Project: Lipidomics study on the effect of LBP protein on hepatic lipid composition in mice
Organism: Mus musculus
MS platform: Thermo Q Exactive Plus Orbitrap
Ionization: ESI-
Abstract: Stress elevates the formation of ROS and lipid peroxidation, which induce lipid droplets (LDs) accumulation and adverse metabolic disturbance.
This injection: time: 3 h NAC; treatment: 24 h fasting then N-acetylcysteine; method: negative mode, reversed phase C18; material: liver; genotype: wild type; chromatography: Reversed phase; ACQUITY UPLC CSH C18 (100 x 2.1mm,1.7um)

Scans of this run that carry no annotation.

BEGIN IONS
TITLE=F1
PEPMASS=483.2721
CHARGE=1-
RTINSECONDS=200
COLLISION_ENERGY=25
144.9095 7
152.9949 18
227.0330 12
255.2327 100
284.2682 26
285.2699 20
286.2729 29
310.9308 5
329.2486 14
347.2199 8
483.2742 64
END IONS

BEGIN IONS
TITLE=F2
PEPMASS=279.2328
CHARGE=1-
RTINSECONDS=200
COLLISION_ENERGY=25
279.1607 1
279.2328 100
279.2889 1
END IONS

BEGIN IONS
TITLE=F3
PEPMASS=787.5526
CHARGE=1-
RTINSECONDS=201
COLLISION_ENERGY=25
79.9508 2
112.9847 1
226.9434 1
255.2327 1
281.2484 100
282.2519 5
307.2638 5
455.3193 2
719.5651 56
787.5519 2
END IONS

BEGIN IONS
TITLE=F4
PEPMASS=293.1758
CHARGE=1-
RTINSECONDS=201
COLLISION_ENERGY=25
96.9589 4
193.1591 7
207.1375 1
220.1465 16
221.1543 65
221.1796 2
227.2602 2
235.1340 1
236.1051 91
249.1865 4
293.1784 100
END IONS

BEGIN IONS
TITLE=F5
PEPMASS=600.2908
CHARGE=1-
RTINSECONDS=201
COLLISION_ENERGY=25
148.9491 2
174.9559 5
196.0388 3
207.9866 7
223.0424 2
284.2677 3
301.1968 2
301.2310 4
403.2614 3
415.0676 2
426.8976 2
430.0476 2
464.2385 5
464.3143 100
464.3914 3
532.2903 70
END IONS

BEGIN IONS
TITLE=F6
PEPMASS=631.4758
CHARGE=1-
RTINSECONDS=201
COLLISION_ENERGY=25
88.0075 18
89.0041 100
110.9432 15
274.1638 15
301.2290 18
304.3064 13
351.2360 60
369.1586 16
370.1608 15
535.2488 23
563.2427 45
END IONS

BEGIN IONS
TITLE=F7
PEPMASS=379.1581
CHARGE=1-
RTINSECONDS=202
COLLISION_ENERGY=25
84.9376 1
99.9247 18
100.9325 4
115.9197 9
116.9275 28
174.9553 4
242.9428 1
301.2281 1
317.1566 2
322.0873 1
335.1691 3
349.1469 1
361.1465 3
367.1564 2
375.1273 4
376.1368 1
379.1579 100
END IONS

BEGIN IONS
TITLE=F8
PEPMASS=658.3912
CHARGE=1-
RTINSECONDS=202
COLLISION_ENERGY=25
99.9247 7
115.9197 4
116.9275 10
335.1677 2
361.1489 1
375.1277 2
379.1578 100
393.1364 4
END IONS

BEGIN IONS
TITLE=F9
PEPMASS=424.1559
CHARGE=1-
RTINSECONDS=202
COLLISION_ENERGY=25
84.8773 2
99.9247 92
100.9326 10
107.9923 1
115.9197 92
116.9275 20
144.9225 29
184.9247 1
301.2209 4
317.1551 1
336.1843 4
375.1291 2
379.1580 100
380.1765 5
393.1382 5
END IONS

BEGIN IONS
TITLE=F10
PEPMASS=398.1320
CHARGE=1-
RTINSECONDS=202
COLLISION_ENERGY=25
89.0035 1
99.9247 7
110.9424 1
115.9194 4
116.9274 2
116.9988 1
118.8987 51
134.8937 2
135.9016 6
141.9356 1
150.8885 2
193.9257 2
212.0133 1
301.2219 1
344.1447 1
362.1034 1
362.1552 30
398.1318 100
END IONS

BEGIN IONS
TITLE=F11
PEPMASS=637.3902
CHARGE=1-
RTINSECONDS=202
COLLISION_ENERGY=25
75.8727 5
80.9835 4
112.9848 13
146.0809 9
217.1189 6
227.1480 15
255.2335 14
277.1221 100
301.2345 8
331.2640 18
392.7061 5
END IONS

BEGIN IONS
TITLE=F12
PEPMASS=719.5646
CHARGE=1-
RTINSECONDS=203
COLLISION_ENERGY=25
79.9508 1
255.2324 3
281.2484 100
282.2517 4
307.2638 6
719.5655 31
END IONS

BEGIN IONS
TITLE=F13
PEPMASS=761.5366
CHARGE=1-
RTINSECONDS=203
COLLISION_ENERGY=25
77.0603 3
174.9551 1
226.8093 1
226.8309 2
255.2328 74
256.2360 3
279.2316 1
281.2484 94
281.2856 2
282.2517 4
301.2109 1
429.3015 1
563.6027 1
693.5491 100
761.5455 5
END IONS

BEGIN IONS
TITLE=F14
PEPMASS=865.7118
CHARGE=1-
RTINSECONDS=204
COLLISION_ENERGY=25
126.1365 39
174.9549 69
197.2270 48
301.2347 60
307.8578 41
323.2419 65
548.2659 100
616.2550 97
684.2476 46
733.9789 46
END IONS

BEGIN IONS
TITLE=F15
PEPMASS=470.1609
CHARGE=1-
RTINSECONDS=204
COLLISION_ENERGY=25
103.9190 40
112.9849 23
140.1389 18
147.9105 17
164.0716 25
234.2304 19
301.2050 26
301.2381 26
341.2585 24
381.1738 100
402.3023 100
425.1629 79
470.1635 63
END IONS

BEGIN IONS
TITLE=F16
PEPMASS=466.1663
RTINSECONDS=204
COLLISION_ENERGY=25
78.9579 27
99.9247 63
115.9197 83
116.9276 46
140.0111 51
144.9223 40
175.9411 44
196.0374 71
197.0408 40
198.0412 42
324.0664 100
343.0490 71
405.2723 37
410.1765 91
421.1683 28
422.1769 77
453.1586 91
466.1691 76
END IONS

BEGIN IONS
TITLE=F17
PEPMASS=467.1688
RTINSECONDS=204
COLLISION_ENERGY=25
99.9245 40
100.9246 26
115.9199 71
116.9194 25
116.9278 30
144.9225 23
174.9552 23
175.9405 24
176.9425 31
198.0415 24
325.0694 69
343.0495 32
344.0484 60
411.1803 100
413.1957 23
423.1754 81
454.1600 84
467.1691 53
END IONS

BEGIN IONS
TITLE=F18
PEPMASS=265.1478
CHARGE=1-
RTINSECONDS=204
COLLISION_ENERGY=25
96.9590 6
265.1476 100
END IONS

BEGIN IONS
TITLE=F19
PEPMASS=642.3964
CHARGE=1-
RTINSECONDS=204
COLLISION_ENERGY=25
99.9247 14
115.9198 2
116.9272 2
226.9965 1
279.2328 14
344.1463 3
362.1554 84
363.1638 1
376.1344 1
380.1656 1
395.1527 13
642.3961 100
END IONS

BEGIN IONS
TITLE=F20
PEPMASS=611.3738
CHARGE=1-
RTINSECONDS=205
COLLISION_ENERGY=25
187.1057 7
277.1232 100
280.3012 8
543.3320 12
565.2791 10
END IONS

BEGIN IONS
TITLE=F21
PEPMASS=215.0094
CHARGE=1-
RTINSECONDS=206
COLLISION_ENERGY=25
214.9606 1
215.0092 100
215.0483 1
215.0580 1
215.1273 1
END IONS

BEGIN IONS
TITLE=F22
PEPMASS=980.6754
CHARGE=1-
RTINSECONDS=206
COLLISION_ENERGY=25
110.9471 2
144.9082 1
173.1531 1
196.0374 6
226.9684 3
254.2013 1
267.2700 2
279.2323 3
301.2253 3
324.0124 2
403.2597 2
405.9002 1
438.2083 6
464.2365 2
464.3144 100
464.3908 2
656.4030 1
772.6415 2
END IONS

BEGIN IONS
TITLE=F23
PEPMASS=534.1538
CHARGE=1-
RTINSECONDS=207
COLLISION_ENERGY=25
75.9885 8
99.9248 12
112.9851 15
187.9415 13
231.9301 15
253.7760 8
301.2096 24
309.2796 13
324.0667 26
343.0485 10
422.1770 37
466.1660 87
466.3251 100
END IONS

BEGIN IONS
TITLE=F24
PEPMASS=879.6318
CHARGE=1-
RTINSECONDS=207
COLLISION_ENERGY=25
110.9419 3
168.0555 3
220.0701 3
271.2101 14
281.2495 8
285.1089 31
314.2528 3
444.7689 3
523.3394 19
607.4160 6
627.2483 3
641.4024 31
879.6321 100
END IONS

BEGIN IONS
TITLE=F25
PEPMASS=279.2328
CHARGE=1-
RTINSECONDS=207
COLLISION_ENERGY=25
279.1218 1
279.1607 1
279.2328 100
279.3064 1
END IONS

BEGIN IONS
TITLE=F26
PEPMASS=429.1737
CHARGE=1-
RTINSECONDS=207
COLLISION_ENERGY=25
83.0491 5
99.0078 8
99.9247 83
100.9327 6
115.9197 100
116.9276 47
172.9539 9
226.8196 10
255.2335 12
301.2213 10
371.1540 12
425.1423 19
429.1729 81
END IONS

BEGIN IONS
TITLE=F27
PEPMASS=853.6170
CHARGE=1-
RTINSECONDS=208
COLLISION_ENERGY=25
75.0554 1
225.1048 3
228.1027 3
255.2329 5
271.2101 11
285.1082 21
299.7623 2
301.2238 5
314.2510 3
523.3384 14
538.3588 2
581.4004 6
597.3768 2
615.3884 24
708.4166 2
774.8328 2
853.6172 100
END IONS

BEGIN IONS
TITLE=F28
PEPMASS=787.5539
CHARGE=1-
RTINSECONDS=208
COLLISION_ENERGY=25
123.8614 4
129.0051 4
237.1884 5
255.2324 14
281.2488 100
283.2675 4
301.2056 7
301.2393 10
307.2635 16
357.2691 6
474.7701 5
719.5637 62
END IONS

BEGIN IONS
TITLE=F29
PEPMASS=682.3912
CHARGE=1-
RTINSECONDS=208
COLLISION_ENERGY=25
99.9245 24
110.9486 9
115.9199 16
116.9274 26
226.8816 16
231.1263 7
234.9362 8
269.2485 11
270.2504 9
301.2133 14
335.7069 9
379.1582 100
403.1588 61
429.7500 7
END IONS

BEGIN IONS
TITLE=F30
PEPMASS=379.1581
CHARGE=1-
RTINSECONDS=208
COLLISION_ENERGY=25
99.9247 17
100.9325 3
115.9196 8
116.9275 25
117.9350 1
174.9552 4
242.9429 1
301.2245 1
317.1570 2
322.0877 1
335.1676 3
361.1484 2
367.1585 2
375.1266 4
379.1580 100
END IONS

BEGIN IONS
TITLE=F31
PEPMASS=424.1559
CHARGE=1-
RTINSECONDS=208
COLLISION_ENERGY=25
81.0434 2
87.0420 1
99.9247 90
100.9323 9
103.9196 1
115.9197 90
116.9273 16
144.9226 35
231.0867 1
231.8745 1
335.1658 2
336.1861 2
361.1481 2
375.1305 2
379.1145 1
379.1581 100
393.1378 4
END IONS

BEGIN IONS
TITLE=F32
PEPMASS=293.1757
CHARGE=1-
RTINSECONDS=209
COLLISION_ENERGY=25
96.9586 2
193.1589 7
207.1390 2
220.1463 18
221.1290 2
221.1541 72
229.0129 1
235.1326 1
236.1050 100
249.1853 5
293.1780 57
END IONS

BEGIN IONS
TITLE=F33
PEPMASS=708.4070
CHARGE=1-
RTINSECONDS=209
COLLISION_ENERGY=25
88.9521 2
99.9247 20
100.9327 3
110.0562 2
115.9198 21
116.9274 16
249.8347 2
269.2463 3
270.2513 3
301.2232 3
305.2212 2
379.1581 100
411.1638 5
425.1429 5
429.1736 51
443.1548 3
523.3357 3
END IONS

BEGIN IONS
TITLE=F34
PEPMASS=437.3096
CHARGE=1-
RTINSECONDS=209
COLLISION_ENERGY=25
110.9395 1
152.9954 2
164.9271 1
233.2778 1
301.2017 2
301.2414 2
315.0127 1
379.1593 2
437.3088 100
END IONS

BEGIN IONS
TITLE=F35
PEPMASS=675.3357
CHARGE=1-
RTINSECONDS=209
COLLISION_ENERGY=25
99.9248 2
100.9325 10
115.9197 100
116.9273 2
158.9746 95
174.9558 1
539.1500 2
END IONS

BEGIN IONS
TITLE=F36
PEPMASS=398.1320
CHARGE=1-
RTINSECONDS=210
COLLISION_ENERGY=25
97.8917 2
99.9247 8
115.9194 5
116.9278 3
118.8987 44
134.8943 1
135.9023 7
150.8891 2
301.2278 2
330.2516 6
362.1548 28
398.1317 100
END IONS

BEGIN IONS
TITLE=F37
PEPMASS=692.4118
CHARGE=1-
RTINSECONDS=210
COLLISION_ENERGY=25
99.9245 39
115.9197 15
116.9275 7
228.0379 7
255.2325 15
279.2321 6
281.2492 20
329.2476 5
362.1557 46
376.1453 5
394.1619 5
395.1541 29
408.1410 10
412.1695 38
426.1503 14
578.2791 13
646.6103 7
692.4132 100
END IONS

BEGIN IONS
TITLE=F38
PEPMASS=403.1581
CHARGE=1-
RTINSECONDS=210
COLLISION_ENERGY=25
80.9242 4
99.9247 74
112.9849 7
115.9195 43
116.9273 34
144.9034 5
154.9323 13
164.0713 8
198.9225 15
219.0014 4
253.0180 7
301.2287 12
385.1469 9
399.1265 8
403.1591 100
END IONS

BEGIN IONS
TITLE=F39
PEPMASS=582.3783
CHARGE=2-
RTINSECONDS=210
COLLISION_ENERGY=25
98.2734 3
106.8007 3
129.5147 2
161.4780 2
174.9556 13
185.6353 3
196.8697 2
224.0683 5
227.5209 5
242.9435 22
297.2798 42
297.6830 2
310.9300 11
331.0466 3
343.1838 3
522.2656 4
522.3564 100
536.3013 3
END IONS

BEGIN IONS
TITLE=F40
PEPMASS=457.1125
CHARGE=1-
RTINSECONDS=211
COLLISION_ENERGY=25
83.0488 6
83.1100 3
99.9241 5
100.9248 4
110.9420 4
112.9671 4
115.9202 5
144.9032 4
162.8929 8
174.9553 18
301.2162 11
303.2325 4
304.9133 4
333.6956 4
425.1238 100
END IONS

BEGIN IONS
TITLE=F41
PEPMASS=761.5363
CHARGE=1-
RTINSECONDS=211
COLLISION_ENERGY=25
200.8733 9
206.0039 12
255.2331 75
281.2487 100
284.7260 10
301.2124 11
393.4407 11
401.2159 11
693.5509 84
757.5964 12
END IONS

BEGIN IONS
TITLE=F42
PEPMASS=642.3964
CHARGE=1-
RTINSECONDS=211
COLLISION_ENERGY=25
99.9247 13
110.9512 1
115.9193 1
115.9680 1
116.9275 2
215.9010 1
224.0860 1
253.0411 1
279.2325 13
344.1449 3
362.1553 76
380.1683 1
395.1522 12
642.3965 100
END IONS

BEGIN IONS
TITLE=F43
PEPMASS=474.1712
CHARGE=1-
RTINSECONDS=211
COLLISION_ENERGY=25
87.8837 13
99.9247 75
104.1447 13
115.9197 100
118.8979 15
137.0640 12
144.9220 42
262.1616 16
301.2247 35
422.8340 14
429.1752 42
430.1895 16
452.4305 14
474.1780 16
END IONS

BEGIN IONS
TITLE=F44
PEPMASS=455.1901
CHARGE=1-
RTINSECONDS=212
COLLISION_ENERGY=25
85.0522 6
99.9246 81
100.9323 8
115.9197 61
116.9274 37
139.9908 6
160.8927 11
172.9546 13
174.9544 7
301.2346 17
423.1236 100
451.1594 21
455.1895 83
END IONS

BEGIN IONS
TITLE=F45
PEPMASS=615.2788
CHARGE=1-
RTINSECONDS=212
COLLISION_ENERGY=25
88.9673 22
110.9457 23
115.9197 100
149.8188 23
168.0578 24
210.9584 24
301.2334 44
380.0948 25
435.2507 26
508.2099 27
547.2764 28
597.2755 25
615.2827 38
END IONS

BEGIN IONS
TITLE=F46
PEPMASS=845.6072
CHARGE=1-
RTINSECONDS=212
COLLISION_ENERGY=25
110.9430 8
146.0804 12
228.9412 8
255.2315 9
277.1224 100
301.2175 23
312.0633 10
395.3448 8
630.8008 8
END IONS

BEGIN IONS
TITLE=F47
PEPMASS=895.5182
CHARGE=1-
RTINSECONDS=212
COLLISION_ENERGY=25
157.7982 13
283.9945 13
301.2165 17
379.1573 100
535.1915 15
747.3932 12
END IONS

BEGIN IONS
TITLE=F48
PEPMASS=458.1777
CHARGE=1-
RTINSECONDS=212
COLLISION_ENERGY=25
85.0147 17
99.9247 56
115.9199 37
174.9556 30
177.9027 100
216.1291 17
221.1889 17
240.9101 20
406.6945 19
426.1282 59
END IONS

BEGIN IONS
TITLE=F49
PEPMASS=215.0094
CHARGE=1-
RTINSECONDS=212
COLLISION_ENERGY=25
214.9605 1
215.0093 100
215.0481 1
215.0578 1
215.1280 1
END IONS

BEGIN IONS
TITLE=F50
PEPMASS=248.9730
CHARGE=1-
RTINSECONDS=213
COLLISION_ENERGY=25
112.9846 8
180.9117 1
248.9729 100
END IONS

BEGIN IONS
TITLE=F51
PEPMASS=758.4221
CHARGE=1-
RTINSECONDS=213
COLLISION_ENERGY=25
99.9246 37
105.8998 5
115.9196 33
116.9275 18
144.9123 4
229.2780 9
239.0026 5
411.1611 8
425.1401 6
429.1734 100
END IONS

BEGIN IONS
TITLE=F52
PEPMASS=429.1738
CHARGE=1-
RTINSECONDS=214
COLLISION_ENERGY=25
99.9247 77
100.9324 9
114.9481 2
115.9197 98
116.9275 37
117.9349 2
142.9430 4
220.9919 4
239.0010 9
252.0083 3
278.0260 2
279.0325 3
292.0408 3
318.0560 3
385.1842 2
411.1629 16
425.1422 12
429.1738 100
END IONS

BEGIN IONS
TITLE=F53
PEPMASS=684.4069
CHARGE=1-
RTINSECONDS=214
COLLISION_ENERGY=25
94.8811 4
99.9247 18
115.9198 10
116.9277 21
216.9768 4
226.7987 9
283.2646 8
301.2223 8
379.1582 100
405.1741 80
419.1522 6
464.3156 5
480.3099 15
END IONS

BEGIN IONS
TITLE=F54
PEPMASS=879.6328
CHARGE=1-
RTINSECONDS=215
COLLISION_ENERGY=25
110.9132 3
167.9432 3
271.2084 4
285.1089 34
297.2250 10
301.2230 4
446.1423 4
484.3466 4
523.3392 5
538.3584 4
549.3528 11
581.3986 7
615.3917 20
641.3939 5
714.7460 4
879.6314 100
END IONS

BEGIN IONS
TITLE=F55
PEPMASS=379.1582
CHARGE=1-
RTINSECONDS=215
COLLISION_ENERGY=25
84.9374 1
99.9247 19
100.9325 3
110.9500 1
115.9198 10
116.9276 26
174.9552 11
229.0137 1
242.9439 2
301.2157 1
317.1568 1
322.0848 1
335.1681 3
349.1456 1
361.1490 2
367.1550 2
375.1249 3
379.1580 100
END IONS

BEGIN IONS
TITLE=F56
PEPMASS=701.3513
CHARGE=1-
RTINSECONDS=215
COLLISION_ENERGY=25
99.9247 2
100.9325 12
115.9197 100
116.9275 2
132.9225 1
158.9746 94
END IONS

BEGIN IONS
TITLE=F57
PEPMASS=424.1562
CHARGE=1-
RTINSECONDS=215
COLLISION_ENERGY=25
93.8638 3
99.9246 90
100.9324 8
110.9342 4
115.9197 90
116.9271 20
118.8986 31
144.9225 34
198.2129 4
379.1580 100
388.1724 9
424.1502 30
END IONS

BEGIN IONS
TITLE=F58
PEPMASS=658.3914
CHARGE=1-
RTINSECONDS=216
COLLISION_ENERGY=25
77.0393 2
99.9246 6
100.0006 2
110.9442 2
112.9842 3
115.9196 5
116.9277 9
194.8427 2
212.1332 2
262.0495 2
301.2118 4
375.1276 2
379.1582 100
393.1381 2
480.2924 2
END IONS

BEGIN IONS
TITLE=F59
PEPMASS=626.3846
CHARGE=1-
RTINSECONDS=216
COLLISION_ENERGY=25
84.0074 42
277.1222 100
301.2053 52
301.2390 56
END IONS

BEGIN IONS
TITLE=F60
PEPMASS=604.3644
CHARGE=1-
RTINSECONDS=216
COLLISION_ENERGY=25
100.0153 35
197.2225 34
301.2176 100
416.5036 32
473.7424 35
END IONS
